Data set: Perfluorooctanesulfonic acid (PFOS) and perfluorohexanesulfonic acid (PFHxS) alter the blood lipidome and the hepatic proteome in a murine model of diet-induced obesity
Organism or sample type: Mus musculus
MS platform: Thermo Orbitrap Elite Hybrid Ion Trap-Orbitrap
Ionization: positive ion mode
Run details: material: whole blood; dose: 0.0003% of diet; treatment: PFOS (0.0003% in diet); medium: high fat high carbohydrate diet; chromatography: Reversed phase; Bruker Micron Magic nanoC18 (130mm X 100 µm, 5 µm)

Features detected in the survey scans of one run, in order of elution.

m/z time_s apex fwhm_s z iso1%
889.232 378 2.2e3 64 - -
1260.328 378 2.0e3 11 - -
1148.327 378 1.8e3 17 - -
891.231 378 1.6e3 28 - -
1115.286 378 1.2e3 17 - -
1043.266 378 9.6e2 14 - -
967.250 378 9.2e2 21 - -
1221.345 382 2.1e3 112 - -
1223.347 382 1.6e3 14 - -
855.247 382 1.6e3 23 - -
837.218 394 8.8e2 71 - -
1294.363 401 1.5e3 61 - -
925.270 404 1.9e3 67 1 91
853.231 406 5.6e3 59 1 77
563.074 406 5.1e3 91 - -
521.118 406 2.2e3 47 - -
1076.264 406 1.1e3 50 - -
836.199 406 9.3e2 42 1 85
629.194 406 9.3e2 50 1 53
884.220 406 8.1e2 32 - -
852.250 408 1.6e4 62 - -
998.288 408 3.6e3 65 - -
818.211 408 3.4e3 74 - -
776.232 408 2.7e3 50 - -
835.220 408 2.1e3 65 - -
431.068 408 1.8e3 159 - -
702.213 408 1.3e3 59 - -
727.143 408 1.1e3 44 1 68
436.590 408 1.1e3 54 - -
1081.243 408 9.7e2 38 - -
860.184 408 9.1e2 59 - -
1102.281 408 9.1e2 59 - -
862.144 408 8.9e2 35 - -
449.096 408 8.8e2 66 - -
883.242 408 8.2e2 43 - -
505.087 410 6.6e3 319 1 39
393.298 410 5.2e3 26 1 23
452.870 410 2.0e3 10 - -
454.867 410 1.6e3 14 - -
655.122 410 1.1e3 67 - -
437.079 410 1.0e3 30 - -
628.195 410 9.8e2 45 - -
950.200 410 8.8e2 38 1 83
927.269 410 8.1e2 59 - -
1082.221 410 8.1e2 35 - -
892.231 411 9.6e2 34 - -
781.188 411 9.4e2 41 1 55
582.103 411 9.3e2 50 - -
597.133 411 8.6e2 89 - -
855.207 413 6.2e3 65 - -
857.186 413 3.1e3 64 1 61
653.124 413 2.7e3 62 - -
836.218 413 1.6e3 48 - -
436.089 413 1.3e3 47 - -
1003.245 413 1.0e3 48 - -
523.114 413 8.1e2 48 - -
981.279 413 8.0e2 59 - -
924.270 416 2.5e3 47 - -
802.162 416 2.2e3 53 1 77
374.102 416 1.1e3 35 - -
860.165 416 1.1e3 42 - -
1103.282 416 1.1e3 59 - -
1080.264 416 1.0e3 50 - -
547.618 416 1.0e3 59 2 88
362.025 416 1.0e3 86 - -
804.142 416 8.8e2 24 1 81
1073.307 418 1.0e4 100 - -
579.106 418 7.0e3 260 1 43
447.100 418 4.0e3 69 - -
834.220 418 2.6e3 65 - -
564.074 418 2.1e3 73 - -
1220.344 418 2.0e3 42 - -
1004.245 418 1.1e3 42 1 70
1079.242 418 1.0e3 50 - -
1097.237 418 9.4e2 59 - -
865.268 418 8.8e2 42 - -
703.214 418 8.1e2 38 - -
1075.286 420 2.3e3 50 1 91
1077.262 420 2.3e3 68 1 106
858.205 420 1.8e3 74 - -
1147.326 420 1.8e3 65 - -
880.225 420 1.8e3 51 1 74
475.003 420 1.7e3 48 - -
654.124 420 1.3e3 71 - -
1080.241 420 1.2e3 32 - -
777.233 423 1.8e3 61 1 66
483.076 423 1.0e3 48 - -
882.241 423 8.8e2 41 - -
851.252 424 2.2e4 62 - -
1072.307 424 1.0e4 100 - -
373.081 424 3.5e3 275 - -
565.071 424 1.4e3 82 - -
1002.266 424 9.0e2 35 1 64
864.267 424 8.3e2 64 - -
999.289 427 3.0e3 65 1 78
866.246 427 1.4e3 45 1 69
547.118 427 1.3e3 48 - -
926.249 427 9.2e2 33 - -
852.230 428 8.1e3 58 - -
853.250 428 8.0e3 62 1 41
447.123 428 3.1e3 31 - -
854.209 428 2.4e3 51 - -
507.083 428 2.0e3 225 - -
448.099 428 1.3e3 20 - -
637.093 428 1.2e3 45 - -
669.156 428 1.0e3 37 - -
560.871 428 9.6e2 38 - -
883.204 428 8.1e2 30 - -
430.888 430 5.0e3 16 1 14
428.891 430 2.4e3 35 - -
581.102 430 2.2e3 90 - -
1074.285 430 2.2e3 47 - -
1222.347 430 2.0e3 61 - -
855.228 430 2.0e3 45 - -
1146.326 430 1.8e3 112 - -
454.867 430 1.6e3 8 - -
1077.285 430 1.4e3 35 1 40
450.873 430 9.2e2 17 - -
788.110 430 8.3e2 35 - -
434.882 432 2.0e3 8 - -
595.137 432 1.6e3 67 - -
1000.267 432 1.2e3 42 1 84
1226.302 433 8.3e2 50 - -
856.228 435 9.2e2 38 - -
391.284 439 1.4e3 20 - -
1260.327 442 2.3e3 75 - -
819.209 442 1.8e3 33 - -
966.250 442 1.5e3 82 - -
1186.308 445 2.3e3 96 - -
815.214 452 1.2e4 110 1 75
1037.270 452 1.1e4 42 1 96
1074.307 452 9.4e3 100 1 67
1041.267 452 3.1e3 41 1 41
963.251 452 3.1e3 31 - -
1111.289 452 3.0e3 62 1 92
1261.326 452 2.7e3 41 1 78
1185.307 452 2.5e3 41 - -
1188.306 452 2.2e3 26 1 51
1295.364 452 2.2e3 33 1 86
890.233 452 1.7e3 122 - -
1115.287 452 1.4e3 45 - -
1149.326 452 1.2e3 97 - -
1224.343 455 1.3e3 25 - -
1002.287 455 8.4e2 25 - -
548.117 456 8.6e2 24 - -
1259.327 458 1.8e3 61 - -
430.888 461 6.0e3 11 - -
432.885 461 4.2e3 11 - -
428.891 461 2.9e3 11 - -
434.882 461 2.3e3 9 - -
454.867 461 1.0e3 14 - -
393.297 464 2.3e3 43 1 24
1187.306 466 2.7e3 63 - -
1114.287 466 1.6e3 70 - -
356.073 478 4.0e3 11 - -
447.123 483 2.7e3 49 - -
441.297 483 1.2e3 54 - -
800.183 484 1.1e3 10 - -
434.882 488 2.4e3 10 - -
450.873 488 9.7e2 7 - -
356.073 491 3.3e3 22 - -
391.284 502 1.4e3 34 - -
432.885 505 5.1e3 8 - -
856.207 505 3.2e3 27 - -
428.891 505 2.8e3 8 - -
967.249 505 1.0e3 29 - -
547.618 505 8.5e2 18 2 75
1077.305 510 1.3e3 34 - -
454.878 525 8.8e2 7 - -
430.888 526 6.0e3 8 - -
432.885 526 5.5e3 8 - -
428.891 526 3.4e3 8 - -
452.870 526 3.0e3 6 - -
454.867 526 2.4e3 7 - -
447.123 528 2.6e3 17 - -
430.888 539 8.7e3 13 - -
428.891 539 4.3e3 15 - -
432.885 544 7.8e3 13 - -
434.882 544 3.4e3 13 - -
452.870 544 2.3e3 13 - -
454.867 544 2.0e3 13 - -
454.867 552 2.4e3 7 - -
1294.365 552 8.7e2 44 - -
794.802 553 1.1e3 64 - -
588.856 555 9.0e2 63 - -
430.888 561 1.3e4 7 - -
432.885 561 1.1e4 7 - -
428.891 561 5.6e3 7 - -
452.870 561 4.6e3 9 - -
454.867 561 3.9e3 7 - -
434.882 561 3.7e3 7 - -
450.873 561 2.1e3 9 - -
456.864 561 2.1e3 10 - -
436.879 561 1.2e3 7 - -
968.796 565 1.1e3 66 - -
1053.774 565 8.3e2 64 - -
452.881 566 3.2e3 143 1 24
838.838 566 1.7e3 66 - -
760.822 566 1.3e3 83 - -
651.866 566 1.3e3 78 - -
